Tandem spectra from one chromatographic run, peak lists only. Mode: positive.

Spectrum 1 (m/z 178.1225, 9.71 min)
178.1226;100%,
119.0492;42%,
91.0542;12%

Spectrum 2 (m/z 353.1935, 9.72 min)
353.1941;100%,
230.1402;59%,
148.0873;14%,
90.9766;13%,
80.9481;9%,
124.0866;4%,
95.0860;3%

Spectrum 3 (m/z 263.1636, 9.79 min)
263.1643;100%,
207.1018;42%,
175.1484;33%,
203.1433;27%,
161.0965;17%,
119.0855;13%,
105.0701;12%,
147.1174;11%,
95.0857;10%,
147.0805;8%,
245.1527;7%,
231.1378;7%,
81.0700;5%,
165.0912;5%

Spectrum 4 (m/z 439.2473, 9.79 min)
439.2498;100%,
159.0809;18%,
173.0962;18%,
395.2224;18%,
323.2006;8%,
359.2008;8%,
421.2399;8%,
121.1015;6%,
107.0853;6%,
233.1547;6%,
133.1012;5%,
201.0904;5%,
147.0810;5%,
99.0442;5%

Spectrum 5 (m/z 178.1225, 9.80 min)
178.1227;100%,
119.0492;42%,
91.0543;13%

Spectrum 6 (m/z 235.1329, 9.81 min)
179.0704;100%,
235.1331;34%,
175.1119;31%,
217.1226;6%,
161.0965;5%,
119.0858;4%,
151.0754;4%,
133.0650;4%

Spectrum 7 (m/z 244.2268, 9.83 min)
227.2007;100%,
244.2271;100%,
226.2165;31%,
95.0856;31%,
109.1012;22%,
85.1014;20%,
183.1745;15%,
107.9670;9%,
83.0858;9%,
81.0699;8%,
97.1012;6%

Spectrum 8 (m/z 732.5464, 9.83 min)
117.0911;100%,
175.1328;39%,
115.0755;21%,
233.1748;19%,
447.3466;9%,
101.0959;4%

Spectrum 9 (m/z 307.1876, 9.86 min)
307.1876;100%,
275.1998;10%,
159.1167;6%,
173.1331;6%,
109.1010;5%,
107.0858;4%,
121.1013;4%,
163.1118;4%,
275.1652;4%,
93.0704;3%,
95.0854;3%,
229.1588;3%,
135.1163;3%,
90.9770;3%

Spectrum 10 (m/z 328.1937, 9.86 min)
246.1521;100%,
83.0493;93%,
169.1046;66%,
215.1103;49%,
200.1469;23%,
187.1150;5%,
135.1167;5%

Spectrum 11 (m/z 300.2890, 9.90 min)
300.2890;100%,
283.2821;28%,
104.0706;18%,
85.1013;2%

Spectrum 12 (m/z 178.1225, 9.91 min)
178.1226;100%,
119.0491;44%,
91.0542;13%

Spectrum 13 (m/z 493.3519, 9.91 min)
241.1434;100%,
109.1013;69%,
81.0702;39%,
107.0854;36%,
123.1167;33%,
159.1171;32%,
279.2316;31%,
113.0958;30%,
223.1324;30%,
121.1012;30%,
95.0857;29%,
177.1277;28%,
127.1118;28%,
93.0698;22%

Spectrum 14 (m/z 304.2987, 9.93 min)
304.2994;100%,
91.0543;43%,
212.2374;27%

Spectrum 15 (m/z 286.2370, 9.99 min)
254.2115;100%,
208.2062;18%,
95.0856;15%,
191.1798;15%,
121.1012;11%,
135.1165;10%,
109.1013;9%,
209.1902;9%,
81.0703;7%,
97.1012;5%,
152.1436;5%,
138.1277;4%,
201.1636;4%,
236.2024;4%

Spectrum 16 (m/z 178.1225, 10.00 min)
178.1227;100%,
119.0492;44%,
91.0543;13%

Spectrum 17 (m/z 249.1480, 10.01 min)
175.1119;100%,
249.1484;74%,
189.1273;41%,
217.1224;7%,
133.1012;6%,
147.1167;6%,
149.0962;6%,
119.0856;4%

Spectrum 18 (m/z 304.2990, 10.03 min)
304.2994;100%,
91.0543;41%,
212.2374;25%

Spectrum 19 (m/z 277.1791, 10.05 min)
165.0548;100%,
147.0442;85%,
221.1177;64%,
203.1073;23%,
277.1786;19%,
235.1685;4%

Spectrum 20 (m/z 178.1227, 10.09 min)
178.1227;100%,
119.0493;42%,
91.0543;13%

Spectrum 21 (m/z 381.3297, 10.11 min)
381.3302;100%,
145.0430;17%,
129.0480;13%,
363.3196;7%,
365.2972;1%,
347.2900;1%,
113.0165;1%,
228.9235;1%,
131.0273;1%,
211.2366;1%,
195.7849;1%,
212.0867;1%

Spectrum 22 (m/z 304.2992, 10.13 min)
304.2996;100%,
91.0544;37%,
212.2376;24%

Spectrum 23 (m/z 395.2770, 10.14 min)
395.2772;100%,
259.1692;3%,
115.0052;2%,
175.1796;2%,
75.8742;2%

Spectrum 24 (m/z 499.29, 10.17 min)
499.2884;100%,
226.9516;22%,
90.9768;14%,
158.9643;14%,
281.1357;4%,
87.0443;2%,
225.1111;1%,
297.1664;1%,
209.1142;1%,
441.3075;1%,
109.1015;1%

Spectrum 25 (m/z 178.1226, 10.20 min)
178.1227;100%,
119.0493;44%,
91.0543;11%

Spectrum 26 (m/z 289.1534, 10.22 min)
166.0978;100%,
124.0871;91%,
90.9770;15%,
184.8897;6%,
289.1506;6%,
119.0857;5%,
205.1244;4%

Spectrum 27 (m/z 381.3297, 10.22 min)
381.3301;100%,
145.0429;16%,
129.0480;11%,
363.3201;6%,
347.2872;3%,
365.2978;3%,
131.0271;1%,
147.0220;1%,
113.0164;1%

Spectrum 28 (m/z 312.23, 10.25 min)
98.9842;100%,
155.0469;23%,
211.1095;16%,
267.1723;15%,
107.9668;6%

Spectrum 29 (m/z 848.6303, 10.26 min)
117.0911;100%,
175.1327;41%,
115.0756;19%,
233.1757;16%

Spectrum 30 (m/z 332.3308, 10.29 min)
332.3313;100%,
91.0544;40%,
240.2688;22%,
119.0857;9%

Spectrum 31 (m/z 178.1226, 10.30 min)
178.1228;100%,
119.0493;42%,
91.0544;13%

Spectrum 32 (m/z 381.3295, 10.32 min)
381.3301;100%,
145.0429;17%,
129.0479;14%,
363.3196;8%,
365.2991;4%,
131.0273;3%,
347.2875;2%,
113.0166;1%

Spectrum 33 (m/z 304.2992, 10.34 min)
304.2994;100%,
91.0544;39%,
212.2373;27%

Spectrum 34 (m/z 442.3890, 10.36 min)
442.3893;100%,
370.3682;21%,
256.2263;15%,
302.2323;6%,
184.2061;6%,
275.1147;1%,
90.9764;1%,
85.1011;1%

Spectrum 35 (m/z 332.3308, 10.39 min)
332.3311;100%,
91.0543;41%,
240.2687;23%,
119.0857;5%,
149.0597;2%

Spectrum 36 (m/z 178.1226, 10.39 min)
178.1227;100%,
119.0493;45%,
91.0544;12%

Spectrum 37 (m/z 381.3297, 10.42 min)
381.3325;100%,
145.0428;16%,
129.0479;15%,
363.3198;8%,
225.1094;7%,
365.2997;4%,
347.2896;3%,
131.0276;2%,
113.0172;2%,
184.8895;1%

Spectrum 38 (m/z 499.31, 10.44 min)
101.0711;100%,
90.9767;28%,
226.9518;28%,
158.9643;24%,
299.1620;4%

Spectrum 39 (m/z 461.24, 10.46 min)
293.0570;100%,
349.1203;65%,
405.1827;42%,
251.0468;39%,
307.1088;5%,
461.2449;5%

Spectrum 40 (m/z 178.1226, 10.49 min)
178.1226;100%,
119.0492;44%,
91.0543;13%

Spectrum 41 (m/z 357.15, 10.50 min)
357.1480;100%,
339.2305;8%,
107.0855;6%,
135.0226;4%,
167.1090;4%,
201.1443;4%,
121.1021;4%,
319.1844;4%,
117.9663;4%,
163.1861;4%,
315.3934;4%

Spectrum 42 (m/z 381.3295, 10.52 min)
381.3300;100%,
145.0429;15%,
129.0480;15%,
363.3197;8%,
365.2992;4%,
131.0272;3%,
347.2885;3%,
113.0166;1%,
147.0219;1%,
345.2730;1%

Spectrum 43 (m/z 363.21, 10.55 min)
90.9767;100%,
363.2143;54%,
158.9643;49%,
226.9517;15%,
331.1879;6%

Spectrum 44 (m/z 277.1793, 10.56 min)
277.1797;100%,
203.1433;64%,
161.0963;40%,
221.1176;33%,
217.1590;19%,
245.1537;6%,
179.1070;6%,
135.0807;6%,
235.1694;6%,
147.0809;4%,
199.1477;4%,
119.0859;4%

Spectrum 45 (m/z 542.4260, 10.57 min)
89.0599;100%,
133.0860;65%,
177.1125;19%,
85.1014;15%,
371.2281;14%,
525.4008;7%

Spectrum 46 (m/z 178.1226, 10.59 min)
178.1226;100%,
119.0493;43%,
91.0543;13%

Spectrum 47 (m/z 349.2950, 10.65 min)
89.0598;100%,
133.0859;40%,
195.1228;29%,
85.1014;15%,
177.1124;8%,
107.0704;6%,
151.0969;5%

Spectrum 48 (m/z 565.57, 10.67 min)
282.2790;100%,
310.3100;94%,
309.3264;33%,
281.2947;30%,
299.3052;23%,
327.3366;19%,
565.5670;15%

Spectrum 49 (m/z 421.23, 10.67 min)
421.2334;100%,
90.9768;34%,
80.9481;31%,
146.9820;28%,
321.1436;26%,
216.9231;21%,
158.9643;14%,
226.9516;13%,
221.0544;9%,
203.0449;6%,
353.2666;5%

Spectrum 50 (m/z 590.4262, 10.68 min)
89.0599;100%,
133.0860;80%,
291.2312;40%,
121.0650;28%,
247.2054;24%,
573.3995;20%,
177.1125;20%,
85.1013;17%,
165.0909;16%,
87.0442;13%,
147.0807;10%,
149.0961;9%,
447.2584;9%,
163.1115;8%

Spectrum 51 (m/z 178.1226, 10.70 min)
178.1226;100%,
119.0493;45%,
91.0543;13%

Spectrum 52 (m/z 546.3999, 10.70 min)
89.0598;100%,
133.0860;66%,
291.2314;41%,
121.0649;41%,
247.2053;33%,
529.3727;29%,
165.0915;26%,
85.1014;24%,
403.2332;22%,
177.1120;16%,
335.2574;12%,
87.0441;12%,
147.0808;12%,
209.1175;11%

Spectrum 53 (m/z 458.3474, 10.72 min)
315.1801;100%,
89.0598;77%,
133.0860;60%,
121.0649;59%,
165.0913;44%,
441.3219;33%,
85.1013;22%,
291.2314;21%,
209.1176;20%,
247.2061;18%,
147.0805;9%,
177.1125;9%,
93.0702;6%,
227.1289;6%

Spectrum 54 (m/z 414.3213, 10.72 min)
271.1539;100%,
121.0649;68%,
89.0598;49%,
165.0912;43%,
133.0860;27%,
85.1013;21%,
209.1172;11%,
397.2961;10%,
346.2411;9%,
177.1125;8%,
291.2312;7%,
93.0697;6%,
247.2061;5%,
147.0806;5%

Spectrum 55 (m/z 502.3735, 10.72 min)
89.0599;100%,
133.0861;73%,
121.0649;51%,
359.2070;49%,
291.2313;44%,
165.0910;39%,
485.3453;34%,
85.1014;25%,
247.2066;21%,
209.1168;17%,
149.0966;15%,
177.1124;15%,
147.0805;13%,
271.1545;7%

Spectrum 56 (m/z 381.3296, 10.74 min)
381.3301;100%,
129.0480;14%,
145.0429;13%,
363.3200;6%,
365.2991;3%,
347.2881;3%,
211.0944;2%,
131.0272;2%,
147.0219;1%,
113.0164;1%

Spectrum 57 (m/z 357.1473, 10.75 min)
357.1476;100%,
339.2290;11%,
341.2079;3%,
162.9976;3%,
294.8279;2%,
90.9765;2%

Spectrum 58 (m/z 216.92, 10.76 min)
80.9481;100%,
90.9768;29%

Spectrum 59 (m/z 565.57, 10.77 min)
310.3099;100%,
282.2788;97%,
281.2947;28%,
309.3259;28%,
327.3366;21%,
299.3057;20%,
565.5665;15%,
184.8890;6%

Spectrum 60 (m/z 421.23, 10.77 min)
421.2331;100%,
90.9768;43%,
146.9820;37%,
80.9481;36%,
321.1441;32%,
216.9226;31%,
158.9641;20%,
226.9516;15%,
221.0556;13%,
203.0437;5%,
284.8132;3%

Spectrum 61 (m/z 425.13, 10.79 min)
365.1938;100%,
357.1474;43%,
281.1358;23%,
207.0634;10%,
309.1307;7%,
327.1407;5%,
369.1533;5%

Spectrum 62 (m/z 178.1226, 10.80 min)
178.1226;100%,
119.0493;42%,
91.0543;13%

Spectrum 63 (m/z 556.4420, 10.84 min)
89.0599;100%,
133.0860;59%,
177.1123;20%,
85.1014;16%,
539.4165;13%,
87.0442;11%,
371.2285;9%,
257.2480;8%,
117.0911;8%,
301.2728;5%

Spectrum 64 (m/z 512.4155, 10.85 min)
89.0599;100%,
133.0861;63%,
177.1123;18%,
85.1014;16%,
495.3896;14%,
327.2012;13%,
117.0910;5%,
257.2476;5%,
301.2734;5%,
221.1392;4%

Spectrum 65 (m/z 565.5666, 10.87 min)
282.2791;100%,
310.3101;99%,
281.2951;30%,
309.3260;29%,
327.3372;24%,
299.3051;20%,
565.5658;17%

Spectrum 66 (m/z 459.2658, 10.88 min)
403.2039;100%,
291.0780;61%,
347.1412;56%,
459.2640;12%

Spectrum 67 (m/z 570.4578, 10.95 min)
89.0599;100%,
133.0860;69%,
177.1124;24%,
85.1013;19%,
371.2277;14%,
553.4321;10%,
183.2113;4%

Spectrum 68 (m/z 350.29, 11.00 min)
151.0967;100%,
89.0599;79%,
85.1014;20%,
133.0860;20%,
333.2997;10%,
179.0915;5%,
107.0704;5%

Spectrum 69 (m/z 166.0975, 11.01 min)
124.0870;100%,
166.0976;46%,
125.0711;10%,
149.0712;7%,
84.0446;7%

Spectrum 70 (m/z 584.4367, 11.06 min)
89.0598;100%,
133.0859;60%,
85.1012;29%,
584.4371;26%,
177.1125;21%,
371.2266;14%,
117.0909;9%,
205.1068;9%,
539.4158;9%,
257.2478;8%,
87.0442;7%,
97.1013;7%,
447.3482;4%

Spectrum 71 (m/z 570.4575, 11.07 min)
89.0598;100%,
133.0860;60%,
177.1123;17%,
85.1012;13%,
371.2271;11%,
87.0442;7%,
553.4296;7%,
117.0910;6%

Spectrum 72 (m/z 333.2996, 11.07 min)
89.0599;100%,
151.0967;43%,
85.1014;16%,
133.0860;16%,
107.0703;6%

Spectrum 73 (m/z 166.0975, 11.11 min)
124.0871;100%,
166.0977;49%,
149.0713;13%,
125.0711;10%,
84.0446;7%

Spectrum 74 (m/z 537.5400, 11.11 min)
282.2790;100%,
281.2949;28%,
299.3051;19%,
537.5373;6%

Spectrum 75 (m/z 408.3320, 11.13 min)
89.0599;100%,
195.1228;78%,
133.0860;48%,
363.3109;37%,
85.1014;22%,
177.1123;11%,
151.0968;8%,
223.1185;7%,
107.0703;7%,
257.2482;5%,
205.1079;4%

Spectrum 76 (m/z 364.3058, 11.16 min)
151.0967;100%,
89.0598;99%,
133.0860;33%,
85.1014;32%,
319.2842;29%,
179.0916;23%,
161.0807;9%,
347.2803;7%,
107.0704;6%

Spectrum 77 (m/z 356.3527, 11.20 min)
338.3419;100%,
321.3149;30%,
83.0858;29%,
97.1014;27%,
95.0856;23%,
303.3039;22%,
135.1170;18%,
81.0702;17%,
109.1012;16%,
111.1170;15%,
149.1328;14%,
121.1010;12%,
114.0915;12%,
100.0759;8%

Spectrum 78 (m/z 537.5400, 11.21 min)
282.2791;100%,
281.2950;32%,
299.3053;23%,
537.5356;8%

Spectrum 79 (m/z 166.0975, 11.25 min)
124.0871;100%,
166.0977;44%,
149.0712;14%,
125.0711;11%,
84.0446;6%

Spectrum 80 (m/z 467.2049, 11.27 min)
467.2050;100%,
198.9647;34%,
355.0800;33%,
311.0892;22%,
242.9543;16%,
89.0598;15%,
133.0858;10%,
239.1487;8%,
240.1523;5%,
422.3562;2%,
177.1112;2%,
90.0630;2%,
282.2780;2%,
85.1014;1%

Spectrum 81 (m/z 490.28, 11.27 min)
220.9730;100%,
202.9621;93%,
333.0974;50%,
445.2232;18%,
315.0864;10%,
145.0531;7%,
327.6754;5%,
134.8663;5%,
207.0306;4%,
116.1509;4%

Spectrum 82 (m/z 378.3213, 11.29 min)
151.0966;100%,
89.0598;73%,
179.0914;45%,
85.1013;38%,
156.1382;19%,
133.0855;18%,
157.1419;17%,
161.0809;16%,
333.3009;5%,
103.0753;5%,
361.2958;4%

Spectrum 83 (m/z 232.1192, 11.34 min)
150.0663;100%,
232.1213;48%,
83.0605;32%,
148.0868;20%,
107.0605;12%,
130.0249;7%,
190.0973;7%,
173.0305;5%

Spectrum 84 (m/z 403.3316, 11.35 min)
148.0758;100%,
165.1024;29%,
281.2950;22%,
147.0918;13%,
282.2786;10%,
403.3324;10%,
105.0337;10%

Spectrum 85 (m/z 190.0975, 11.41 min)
190.0971;100%,
107.0605;27%,
125.0712;26%,
84.0447;16%,
148.0870;9%,
149.0706;4%,
173.0825;3%,
118.0864;2%,
149.0818;2%,
149.0230;2%,
108.0557;1%,
172.0875;1%,
130.0251;1%

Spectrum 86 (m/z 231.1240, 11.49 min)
231.1240;100%,
149.0712;13%,
190.0975;10%,
189.1138;4%,
107.0603;3%,
148.0870;3%,
147.0914;2%,
82.0653;1%,
213.1234;1%,
125.0708;1%,
173.0707;1%,
214.0972;1%

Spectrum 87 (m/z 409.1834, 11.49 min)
172.1156;100%,
116.0529;87%,
204.0877;24%,
89.0420;5%

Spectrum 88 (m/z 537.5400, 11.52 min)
282.2788;100%,
281.2949;31%,
299.3052;24%,
537.5354;8%

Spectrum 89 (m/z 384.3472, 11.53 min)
338.3415;100%,
321.3149;26%,
97.1014;23%,
83.0858;22%,
303.3041;22%,
95.0857;17%,
135.1169;15%,
81.0701;15%,
111.1170;13%,
121.1013;13%,
109.1013;12%,
149.1323;10%,
100.0757;9%,
97.0648;8%

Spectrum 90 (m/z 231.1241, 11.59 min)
231.1239;100%,
149.0712;19%,
190.0974;14%,
189.1137;4%,
107.0603;3%,
148.0868;3%,
162.9978;2%,
147.0914;2%,
190.1150;2%,
87.9771;2%,
82.0653;2%,
173.0709;2%,
90.9766;1%

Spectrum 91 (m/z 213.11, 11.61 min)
213.1137;100%,
145.0430;25%,
195.1315;16%,
129.0480;16%,
197.1107;7%,
179.1003;5%,
131.0273;5%,
147.0219;2%,
88.0759;2%

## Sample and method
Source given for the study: environmental samples
Instrument: Q Exactive
Extract: PPL solid phase extraction
Material: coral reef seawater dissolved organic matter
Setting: coral reef
Title: Coral Reef DOM - HRAMP
Accession: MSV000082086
